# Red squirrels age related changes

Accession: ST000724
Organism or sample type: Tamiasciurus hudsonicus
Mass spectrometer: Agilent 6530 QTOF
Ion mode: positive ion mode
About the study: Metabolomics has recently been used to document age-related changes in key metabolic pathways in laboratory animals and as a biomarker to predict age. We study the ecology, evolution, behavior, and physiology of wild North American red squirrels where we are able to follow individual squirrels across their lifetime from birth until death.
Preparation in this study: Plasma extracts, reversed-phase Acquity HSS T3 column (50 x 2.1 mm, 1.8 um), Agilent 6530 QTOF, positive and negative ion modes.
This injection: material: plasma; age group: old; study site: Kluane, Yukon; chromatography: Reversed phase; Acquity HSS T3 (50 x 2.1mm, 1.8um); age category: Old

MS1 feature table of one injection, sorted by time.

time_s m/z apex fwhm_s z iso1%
1660 687.570 1.4e4 34 1 52
1661 779.617 2.9e3 19 - -
1662 928.798 3.5e3 3 - -
1662 934.756 2.9e3 14 - -
1662 696.585 3.8e3 21 - -
1663 912.759 7.9e3 38 - -
1663 917.719 8.0e3 46 - -
1664 74.097 3.8e3 49 - -
1664 918.736 2.8e3 19 - -
1665 787.624 3.7e3 12 - -
1668 672.596 7.4e3 8 - -
1668 928.804 4.1e3 8 - -
1668 630.618 1.1e4 8 1 51
1668 305.019 3.2e3 42 - -
1669 393.299 3.0e3 46 - -
1670 883.762 3.7e3 46 - -
1671 760.617 6.8e3 9 1 53
1671 896.750 5.6e3 49 1 55
1672 141.959 1.3e4 49 - -
1672 949.744 3.3e3 46 - -
1672 928.075 9.8e3 6 - -
1672 895.990 8.5e3 4 1 69
1672 922.271 7.4e3 5 1 29
1672 917.983 6.7e3 51 - -
1672 791.831 6.5e3 5 - -
1673 802.671 5.4e3 11 1 74
1674 883.009 8.9e3 4 - -
1674 875.957 8.5e3 4 - -
1674 930.032 6.1e3 4 - -
1674 786.824 4.3e3 4 - -
1674 881.759 1.4e4 30 1 64
1674 683.527 1.2e4 6 1 42
1674 933.748 3.4e3 9 - -
1675 926.813 1.5e4 19 - -
1675 672.582 4.0e3 3 - -
1675 923.759 2.9e3 9 - -
1675 167.068 2.9e3 6 - -
1675 657.546 2.8e3 8 - -
1676 913.736 7.2e3 17 - -
1676 945.756 3.0e3 50 - -
1676 897.732 3.0e3 3 - -
1676 927.809 1.0e4 19 - -
1676 938.766 3.7e3 48 - -
1678 802.886 4.2e3 8 - -
1678 877.971 6.2e3 20 - -
1678 914.974 4.7e3 6 - -
1679 837.914 1.8e4 7 1 53
1679 913.988 7.6e3 13 - -
1679 963.010 3.7e3 38 - -
1679 786.827 3.1e3 6 - -
1679 941.059 2.9e3 3 1 68
1679 926.008 3.7e3 19 - -
1679 956.057 3.2e3 9 1 75
1680 427.416 7.1e3 7 2 55
1680 867.971 2.8e3 33 - -
1681 910.990 2.8e3 5 - -
1681 143.037 3.4e3 7 - -
1682 955.100 3.1e3 30 - -
1682 946.030 3.0e3 65 - -
1683 914.989 4.5e3 4 - -
1683 913.045 8.1e3 35 - -
1683 889.945 5.3e3 18 - -
1683 305.064 3.0e3 4 - -
1684 928.077 1.2e4 56 - -
1684 619.681 4.5e3 8 1 41
1684 962.006 5.3e3 40 - -
1684 911.000 2.9e3 10 - -
1686 935.022 3.0e3 32 - -
1687 915.005 3.2e3 4 - -
1688 890.959 3.7e3 18 - -
1688 841.945 5.4e3 11 1 62
1688 891.965 3.5e3 34 1 58
1689 895.987 1.3e4 30 - -
1690 934.000 4.8e3 20 - -
1690 672.750 3.7e3 28 - -
1691 896.994 8.1e3 31 1 50
1691 699.718 5.1e3 20 - -
1691 915.034 3.1e3 6 - -
1692 182.987 5.8e3 31 - -
1692 695.750 4.9e3 26 - -
1693 696.762 3.4e3 23 - -
1694 646.772 3.1e3 8 1 58
1694 925.041 2.9e3 50 - -
1694 624.784 4.7e3 8 1 51
1695 370.426 3.2e3 48 - -
1695 687.746 1.4e4 22 1 51
1695 932.007 4.4e3 21 1 70
1695 697.770 3.5e3 99 1 47
1696 882.004 1.9e4 57 - -
1697 934.018 3.8e3 14 - -
1697 460.455 3.7e3 21 - -
1697 159.008 2.9e3 59 - -
1698 883.008 1.2e4 59 - -
1698 633.666 6.5e3 9 1 49
1699 856.927 5.9e3 11 - -
1699 873.944 4.4e3 75 - -
1701 701.731 1.6e4 22 - -
1701 857.938 3.4e3 11 - -
1701 691.819 3.7e3 10 1 40
1702 668.826 1.4e4 8 1 54
1703 690.815 8.8e3 8 - -
1703 182.986 4.7e3 4 - -
1703 702.735 8.9e3 21 - -
1703 874.950 3.0e3 61 - -
1704 932.024 4.0e3 8 1 67
1704 931.055 5.4e3 38 - -
1704 599.650 3.1e3 76 - -
1705 936.002 1.2e4 48 1 63
1705 703.737 2.9e3 19 - -
1706 605.699 5.5e3 8 1 43
1707 672.759 3.1e3 14 - -
1709 647.719 3.3e3 4 - -
1709 861.910 3.0e3 32 - -
1709 847.822 8.0e3 8 1 59
1711 618.773 1.9e4 8 1 48
1715 844.914 7.2e3 11 1 59
1717 941.048 2.9e3 8 - -
1721 940.019 5.7e3 69 - -
1721 933.049 3.3e3 19 - -
1723 938.013 1.7e4 61 1 68
1727 659.693 4.7e3 13 1 49
1730 934.024 4.4e3 38 1 63
1732 143.036 3.7e3 111 - -
1735 915.057 4.1e3 39 - -
1736 182.988 5.4e3 52 - -
1736 159.008 2.8e3 18 - -
1738 829.938 6.2e3 14 1 58
1740 931.068 5.6e3 64 - -
1740 913.998 2.8e3 5 - -
1741 393.376 3.2e3 71 - -
1743 839.938 3.6e3 67 - -
1745 934.033 3.6e3 7 - -
1745 930.064 9.3e3 109 - -
1749 305.068 3.3e3 81 - -
1750 928.041 5.2e3 6 - -
1751 894.966 4.8e3 19 - -
1752 934.024 3.6e3 6 - -
1753 923.248 4.3e3 6 - -
1753 167.080 2.9e3 5 - -
1754 923.265 4.2e3 116 - -
1758 945.083 3.0e3 30 - -
1758 913.984 2.9e3 16 - -
1758 981.015 3.7e3 12 1 72
1759 685.716 9.0e3 10 1 49
1761 873.981 4.4e3 9 1 50
1762 870.941 1.1e4 13 1 58
1765 629.705 4.4e3 11 - -
1766 889.959 4.1e3 43 1 63
1768 957.017 6.7e3 10 1 80
1769 903.054 8.0e3 109 - -
1769 943.009 4.2e3 37 - -
1770 703.748 2.8e3 13 1 65
1771 694.746 3.6e3 56 - -
1788 666.790 3.9e3 6 - -
1788 894.987 2.8e3 12 - -
1790 820.872 2.8e3 23 1 47
